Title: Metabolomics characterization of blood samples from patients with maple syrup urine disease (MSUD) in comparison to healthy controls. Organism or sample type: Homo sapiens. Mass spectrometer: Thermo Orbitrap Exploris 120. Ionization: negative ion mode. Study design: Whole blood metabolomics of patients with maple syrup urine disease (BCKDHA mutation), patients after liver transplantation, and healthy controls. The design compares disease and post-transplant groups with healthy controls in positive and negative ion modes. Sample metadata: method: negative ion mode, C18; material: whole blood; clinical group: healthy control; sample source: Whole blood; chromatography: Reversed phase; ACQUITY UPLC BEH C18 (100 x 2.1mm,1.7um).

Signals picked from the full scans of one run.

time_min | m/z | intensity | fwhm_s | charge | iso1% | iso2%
1.83 | 413.2004 | 1.5e5 | 2 | - | - | -
1.83 | 287.2229 | 1.2e5 | 1 | - | - | -
1.83 | 311.1865 | 1.0e5 | 7 | - | - | -
1.83 | 138.0197 | 1.0e5 | 3 | - | - | -
1.83 | 359.0375 | 7.5e4 | 1 | - | - | -
1.83 | 222.0772 | 7.0e4 | 1 | - | - | -
1.83 | 445.2444 | 6.2e4 | 7 | - | - | -
1.83 | 231.0333 | 5.5e4 | 2 | - | - | -
1.84 | 329.2335 | 3.6e5 | 5 | 1 | 20 | -
1.84 | 223.1340 | 3.0e5 | 5 | - | - | -
1.84 | 446.2039 | 1.5e5 | 5 | - | - | -
1.84 | 136.0404 | 1.4e5 | 5 | - | - | -
1.84 | 626.3315 | 1.1e5 | 5 | - | - | -
1.84 | 236.0961 | 7.5e4 | 2 | - | - | -
1.84 | 371.2439 | 5.8e4 | 4 | - | - | -
1.84 | 609.2512 | 5.8e4 | 6 | - | - | -
1.84 | 219.9582 | 5.6e4 | 13 | - | - | -
1.84 | 185.1183 | 5.2e5 | 3 | 1 | 14 | -
1.84 | 253.1446 | 2.2e5 | 3 | - | - | -
1.84 | 590.2740 | 1.6e5 | 8 | - | - | -
1.84 | 527.1956 | 9.6e4 | 9 | - | - | -
1.84 | 229.0540 | 7.8e4 | 2 | - | - | -
1.84 | 612.3157 | 6.5e4 | 2 | - | - | -
1.84 | 209.1547 | 6.3e4 | 2 | - | - | -
1.84 | 501.1799 | 6.0e4 | 7 | - | - | -
1.84 | 390.2134 | 6.0e4 | 4 | - | - | -
1.84 | 363.1814 | 5.2e4 | 6 | - | - | -
1.85 | 393.2283 | 4.4e5 | 8 | - | - | -
1.85 | 515.1592 | 3.1e5 | 6 | 1 | 27 | -
1.85 | 255.6307 | 2.8e5 | 2 | 2 | 22 | -
1.85 | 411.2389 | 2.0e5 | 10 | - | - | -
1.85 | 474.2276 | 1.4e5 | 2 | - | - | -
1.85 | 608.2844 | 9.0e4 | 6 | 1 | 49 | -
1.85 | 652.3107 | 8.6e4 | 4 | - | - | -
1.85 | 269.1759 | 7.8e4 | 12 | - | - | -
1.85 | 258.1169 | 7.1e4 | 5 | - | - | -
1.85 | 329.1144 | 5.8e4 | 4 | - | - | -
1.85 | 531.1540 | 5.7e4 | 8 | - | - | -
1.85 | 524.2630 | 5.6e4 | 6 | - | - | -
1.85 | 215.1652 | 2.5e5 | 2 | - | - | -
1.85 | 165.0921 | 2.2e5 | 3 | - | - | -
1.85 | 427.1431 | 1.4e5 | 4 | - | - | -
1.85 | 449.1275 | 1.3e5 | 9 | - | - | -
1.85 | 521.1481 | 1.1e5 | 10 | - | - | -
1.85 | 469.1534 | 1.1e5 | 7 | - | - | -
1.85 | 429.2132 | 6.1e4 | 5 | - | - | -
1.86 | 246.9053 | 2.0e5 | 2 | - | - | -
1.86 | 244.9082 | 1.8e5 | 2 | - | - | -
1.86 | 491.1380 | 1.7e5 | 7 | - | - | -
1.86 | 312.9729 | 1.1e5 | 1 | - | - | -
1.86 | 646.3018 | 9.1e4 | 4 | - | - | -
1.86 | 449.2172 | 9.1e4 | 7 | - | - | -
1.86 | 248.9023 | 7.7e4 | 2 | - | - | -
1.86 | 201.9516 | 6.7e4 | 22 | - | - | -
1.86 | 465.1439 | 6.4e4 | 5 | - | - | -
1.86 | 227.0565 | 5.8e4 | 2 | - | - | -
1.86 | 223.0284 | 5.6e4 | 2 | - | - | -
1.86 | 512.2689 | 5.3e4 | 1 | - | - | -
1.86 | 365.1970 | 3.2e5 | 11 | 1 | 24 | -
1.86 | 465.1223 | 2.0e5 | 9 | 1 | 30 | -
1.86 | 343.2126 | 2.0e5 | 4 | 1 | 26 | -
1.86 | 666.3263 | 1.8e5 | 5 | 1 | 41 | -
1.86 | 268.9830 | 1.7e5 | 2 | - | - | -
1.86 | 411.2197 | 1.3e5 | 3 | - | - | -
1.86 | 222.9385 | 1.3e5 | 1 | - | - | -
1.86 | 511.1449 | 8.8e4 | 3 | - | - | -
1.86 | 511.1639 | 7.0e4 | 10 | - | - | -
1.86 | 428.1927 | 5.6e4 | 10 | - | - | -
1.86 | 337.2022 | 5.2e4 | 9 | - | - | -
1.87 | 430.2083 | 3.4e5 | 5 | 1 | 23 | -
1.87 | 220.9414 | 2.1e5 | 2 | - | - | -
1.87 | 594.3058 | 8.6e4 | 9 | - | - | -
1.87 | 340.1532 | 7.3e4 | 2 | - | - | -
1.87 | 121.0314 | 5.4e4 | 5 | - | - | -
1.87 | 602.3121 | 1.2e5 | 5 | - | - | -
1.87 | 202.9499 | 1.1e5 | 19 | - | - | -
1.87 | 592.2532 | 1.1e5 | 4 | - | - | -
1.87 | 397.2596 | 7.4e4 | 9 | - | - | -
1.87 | 747.1680 | 7.2e4 | 2 | - | - | -
1.87 | 452.1360 | 6.6e4 | 2 | - | - | -
1.87 | 465.2494 | 6.6e4 | 9 | - | - | -
1.87 | 343.1762 | 6.4e4 | 10 | - | - | -
1.87 | 285.1344 | 6.0e4 | 13 | - | - | -
1.87 | 389.1969 | 5.9e4 | 10 | - | - | -
1.87 | 397.2055 | 4.5e5 | 2 | 1 | 20 | -
1.87 | 187.1340 | 4.1e5 | 2 | 1 | 10 | -
1.87 | 493.1536 | 2.0e5 | 7 | 1 | 25 | -
1.87 | 670.3017 | 1.9e5 | 2 | 1 | 26 | -
1.87 | 209.1183 | 1.9e5 | 11 | - | - | -
1.87 | 443.2288 | 1.3e5 | 9 | - | - | -
1.87 | 271.1088 | 1.3e5 | 2 | - | - | -
1.87 | 394.2317 | 1.1e5 | 7 | - | - | -
1.87 | 513.1434 | 1.0e5 | 12 | - | - | -
1.87 | 264.8909 | 1.0e5 | 2 | - | - | -
1.87 | 281.1394 | 7.0e4 | 14 | - | - | -
1.87 | 343.1300 | 6.9e4 | 6 | - | - | -
1.87 | 331.1916 | 6.3e4 | 9 | - | - | -
1.87 | 188.0398 | 5.7e4 | 10 | - | - | -
1.87 | 363.1814 | 5.3e4 | 1 | - | - | -
1.88 | 181.1234 | 2.7e5 | 2 | - | - | -
1.88 | 265.1445 | 2.0e5 | 3 | - | - | -
1.88 | 540.9448 | 1.2e5 | 11 | - | - | -
1.88 | 266.8887 | 1.0e5 | 2 | - | - | -
1.88 | 155.1078 | 7.9e4 | 6 | - | - | -
1.88 | 556.2335 | 7.6e4 | 8 | - | - | -
1.88 | 165.0557 | 7.5e4 | 3 | - | - | -
1.88 | 325.1294 | 5.7e4 | 3 | - | - | -
1.88 | 323.1865 | 5.7e4 | 13 | - | - | -
1.88 | 339.1449 | 5.5e4 | 4 | - | - | -
1.88 | 279.1603 | 5.3e4 | 4 | - | - | -
1.88 | 267.1238 | 4.2e5 | 2 | 1 | 16 | -
1.88 | 592.2896 | 3.2e5 | 6 | 1 | 33 | -
1.88 | 325.2022 | 3.1e5 | 11 | 1 | 27 | -
1.88 | 271.1915 | 2.3e5 | 2 | - | - | -
1.88 | 239.0674 | 1.3e5 | 2 | - | - | -
1.88 | 469.2443 | 6.1e4 | 6 | - | - | -
1.88 | 199.0976 | 6.0e4 | 4 | - | - | -
1.88 | 82.0285 | 5.3e4 | 77 | - | - | -
1.89 | 550.2794 | 1.5e5 | 8 | - | - | -
1.89 | 230.9388 | 8.5e4 | 14 | - | - | -
1.89 | 251.0959 | 8.0e4 | 2 | - | - | -
1.89 | 412.1976 | 5.2e4 | 3 | - | - | -
1.89 | 218.9581 | 4.2e5 | 17 | - | - | -
1.89 | 273.1345 | 2.2e5 | 5 | - | - | -
1.89 | 234.0644 | 2.1e5 | 2 | - | - | -
1.89 | 262.0381 | 1.5e5 | 22 | - | - | -
1.89 | 495.1693 | 1.4e5 | 8 | - | - | -
1.89 | 546.2477 | 1.3e5 | 8 | - | - | -
1.89 | 469.1356 | 9.7e4 | 4 | - | - | -
1.89 | 270.2076 | 7.5e4 | 2 | - | - | -
1.89 | 206.9408 | 7.1e4 | 11 | - | - | -
1.89 | 302.9634 | 5.8e4 | 13 | - | - | -
1.89 | 295.1552 | 5.5e4 | 8 | - | - | -
1.89 | 483.2600 | 5.4e4 | 6 | - | - | -
1.90 | 362.9697 | 4.9e5 | 2 | - | - | -
1.90 | 318.9799 | 4.7e5 | 2 | - | - | -
1.90 | 229.1809 | 9.5e4 | 2 | - | - | -
1.90 | 283.1089 | 6.2e4 | 2 | - | - | -
1.90 | 454.2082 | 5.3e4 | 9 | - | - | -
1.90 | 293.1759 | 7.0e5 | 2 | 1 | 18 | -
1.90 | 287.1501 | 4.8e5 | 5 | 1 | 18 | -
1.90 | 143.1078 | 1.4e5 | 4 | - | - | -
1.90 | 327.0542 | 1.1e5 | 4 | - | - | -
1.90 | 672.3175 | 8.1e4 | 3 | - | - | -
1.90 | 271.1552 | 7.2e4 | 16 | - | - | -
1.90 | 212.1373 | 6.4e4 | 2 | - | - | -
1.90 | 207.1390 | 6.3e4 | 3 | - | - | -
1.90 | 255.0878 | 6.2e4 | 2 | - | - | -
1.91 | 369.1741 | 7.5e5 | 3 | 1 | 23 | 6
1.91 | 144.9235 | 4.8e5 | 19 | - | - | -
1.91 | 427.2338 | 4.1e5 | 4 | 1 | 27 | -
1.91 | 349.2021 | 3.4e5 | 10 | - | - | -
1.91 | 167.1077 | 2.9e5 | 3 | - | - | -
1.91 | 630.3069 | 2.9e5 | 3 | 1 | 34 | -
1.91 | 295.1915 | 2.2e5 | 9 | - | - | -
1.91 | 413.2182 | 1.8e5 | 5 | - | - | -
1.91 | 167.1441 | 1.4e5 | 3 | - | - | -
1.91 | 375.2176 | 1.3e5 | 10 | - | - | -
1.91 | 283.1916 | 1.3e5 | 9 | - | - | -
1.91 | 395.2249 | 1.2e5 | 6 | - | - | -
1.91 | 179.1078 | 1.2e5 | 4 | - | - | -
1.91 | 201.1496 | 1.1e5 | 5 | - | - | -
1.91 | 393.1012 | 6.1e4 | 1 | - | - | -
1.91 | 458.2396 | 5.7e4 | 7 | - | - | -
1.91 | 499.1640 | 5.1e5 | 10 | - | - | -
1.91 | 464.3019 | 2.1e5 | 2 | 1 | 25 | -
1.91 | 245.1547 | 1.4e5 | 1 | - | - | -
1.91 | 267.1602 | 1.3e5 | 7 | - | - | -
1.91 | 244.9545 | 7.7e4 | 10 | - | - | -
1.91 | 281.1759 | 6.4e4 | 9 | - | - | -
1.91 | 514.2846 | 5.9e4 | 2 | - | - | -
1.91 | 652.3470 | 5.2e4 | 3 | - | - | -
1.92 | 483.1518 | 4.0e5 | 3 | 1 | 28 | 18
1.92 | 164.0717 | 2.6e5 | 2 | - | - | -
1.92 | 574.2790 | 1.5e5 | 10 | - | - | -
1.92 | 394.9758 | 1.3e5 | 2 | - | - | -
1.92 | 541.2050 | 8.3e4 | 2 | - | - | -
1.92 | 260.8607 | 7.4e4 | 14 | - | - | -
1.92 | 496.9379 | 6.6e4 | 15 | - | - | -
1.92 | 309.1709 | 6.3e4 | 9 | - | - | -
1.92 | 117.9191 | 5.3e4 | 13 | - | - | -
1.92 | 541.9455 | 5.3e4 | 8 | - | - | -
1.92 | 242.0701 | 8.1e4 | 3 | - | - | -
1.92 | 183.1391 | 5.2e4 | 4 | - | - | -
1.92 | 307.1908 | 1.3e5 | 5 | - | - | -
1.92 | 417.1556 | 1.3e5 | 4 | - | - | -
1.92 | 492.2369 | 9.7e4 | 5 | - | - | -
1.92 | 453.1588 | 7.9e4 | 6 | - | - | -
1.92 | 109.0156 | 7.5e4 | 39 | - | - | -
1.92 | 539.9486 | 6.2e4 | 7 | - | - | -
1.92 | 477.1588 | 6.1e4 | 5 | - | - | -
1.92 | 459.2601 | 5.7e4 | 5 | - | - | -
1.93 | 451.1431 | 4.4e5 | 6 | 1 | 24 | -
1.93 | 610.3363 | 3.5e5 | 5 | 1 | 31 | -
1.93 | 385.1324 | 2.0e5 | 2 | - | - | -
1.93 | 227.1653 | 2.0e5 | 5 | - | - | -
1.93 | 414.2134 | 1.2e5 | 7 | - | - | -
1.93 | 495.1512 | 1.1e5 | 5 | - | - | -
1.93 | 477.1769 | 1.0e5 | 3 | - | - | -
1.93 | 284.2233 | 9.9e4 | 2 | - | - | -
